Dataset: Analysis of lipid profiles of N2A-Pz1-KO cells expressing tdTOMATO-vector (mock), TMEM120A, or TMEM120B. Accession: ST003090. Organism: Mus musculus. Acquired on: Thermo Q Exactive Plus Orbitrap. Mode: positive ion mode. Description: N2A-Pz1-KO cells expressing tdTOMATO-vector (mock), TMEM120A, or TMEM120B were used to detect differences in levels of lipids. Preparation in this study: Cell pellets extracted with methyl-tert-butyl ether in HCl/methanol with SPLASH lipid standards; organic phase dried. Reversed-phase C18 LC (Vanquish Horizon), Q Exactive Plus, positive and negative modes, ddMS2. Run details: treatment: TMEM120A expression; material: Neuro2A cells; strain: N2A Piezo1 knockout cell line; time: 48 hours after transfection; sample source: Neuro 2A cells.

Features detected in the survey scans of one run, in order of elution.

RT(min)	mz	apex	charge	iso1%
16.58	952.8520	5.9e5	1	67
16.58	811.7567	3.0e5	-	-
16.58	824.8041	2.2e5	-	-
16.58	957.8072	1.4e5	1	89
16.58	870.8620	7.3e4	1	82
16.59	890.7484	1.4e5	-	-
16.59	944.8622	1.3e5	-	-
16.59	880.7736	1.1e5	-	-
16.59	943.8280	7.9e4	-	-
16.60	509.4921	3.1e5	-	-
16.60	968.8839	8.8e4	-	-
16.61	938.8728	3.7e5	-	-
16.61	954.8620	1.4e5	-	-
16.61	520.5080	1.3e5	-	-
16.61	812.7590	8.4e4	-	-
16.61	606.6176	7.9e4	-	-
16.62	630.6172	3.2e5	-	-
16.62	879.7394	2.8e5	1	62
16.62	838.8205	2.0e5	-	-
16.62	825.8082	1.3e5	-	-
16.62	783.7623	8.0e4	-	-
16.63	864.8361	1.7e5	1	64
16.63	917.8125	1.2e5	1	64
16.63	830.7591	9.6e4	1	58
16.63	940.8801	9.1e4	-	-
16.64	785.6979	2.2e5	-	-
16.64	535.5077	1.3e5	1	39
16.64	915.7608	1.1e5	1	64
16.64	763.7160	1.1e5	1	50
16.64	851.8225	9.9e4	-	-
16.65	841.7239	8.3e4	1	59
16.66	640.6593	4.7e5	-	-
16.66	964.8521	1.1e5	-	-
16.67	850.8185	1.7e5	-	-
16.67	311.3301	9.8e4	-	-
16.67	867.7394	7.4e4	-	-
16.68	856.7736	1.8e5	1	59
16.68	811.7142	1.1e5	1	51
16.68	730.6341	1.0e5	-	-
16.68	960.8202	7.7e4	-	-
16.69	641.6626	2.2e5	1	21
16.69	597.6082	9.7e4	-	-
16.69	964.8885	8.0e4	1	84
16.70	682.6696	1.2e5	-	-
16.70	905.7553	9.3e4	-	-
16.70	638.6434	2.5e5	1	48
16.70	889.8029	1.9e5	-	-
16.72	936.8209	1.4e5	1	66
16.72	693.5567	1.0e5	1	54
16.73	954.8312	5.8e5	1	60
16.73	901.8030	5.3e5	-	-
16.73	768.7426	1.5e5	1	42
16.74	908.8624	6.9e5	1	66
16.74	888.7997	3.2e5	-	-
16.74	951.8190	1.4e5	-	-
16.74	854.8018	1.3e5	-	-
16.74	898.8053	1.1e5	1	51
16.74	708.6853	7.6e4	-	-
16.75	980.8470	3.0e5	1	64
16.75	380.2790	2.2e5	-	-
16.77	894.8467	7.5e5	1	60
16.77	794.7583	1.8e5	-	-
16.78	879.8154	6.9e5	-	-
16.78	950.8157	2.2e5	-	-
16.78	551.5026	1.6e5	-	-
16.78	833.7773	1.4e5	-	-
16.78	589.9468	8.6e4	-	-
16.79	577.5181	1.2e5	-	-
16.79	486.3548	1.0e5	-	-
16.81	638.5858	1.2e5	-	-
16.81	795.7621	9.7e4	-	-
16.82	853.7945	6.7e5	-	-
16.82	921.8656	6.5e5	1	30
16.82	820.7735	9.9e4	-	-
16.82	1006.8630	7.9e4	-	-
16.83	946.8778	5.9e5	-	-
16.83	905.8344	4.8e5	-	-
16.83	832.7741	2.3e5	-	-
16.83	936.8845	2.2e5	1	26
16.83	626.6434	1.4e5	1	56
16.84	960.8936	6.0e5	1	64
16.85	947.8811	4.5e5	-	-
16.86	882.7582	7.1e5	1	34
16.86	639.5894	8.2e4	-	-
16.87	926.8155	5.4e5	1	71
16.87	669.5570	1.2e5	1	63
16.88	986.9094	1.7e5	1	65
16.89	719.5723	2.1e5	-	-
16.89	632.6333	1.3e5	-	-
16.89	742.6484	8.4e4	-	-
16.90	882.7890	4.8e5	1	64
16.90	907.7707	4.1e5	1	59
16.90	980.8830	1.9e5	1	62
16.90	941.8914	1.3e5	1	38
16.90	353.1741	9.4e4	-	-
16.90	520.5081	8.4e4	-	-
16.91	838.7845	5.6e5	-	-
16.91	811.7869	2.5e5	1	35
16.91	917.7765	1.9e5	1	72
16.91	953.8341	1.4e5	-	-
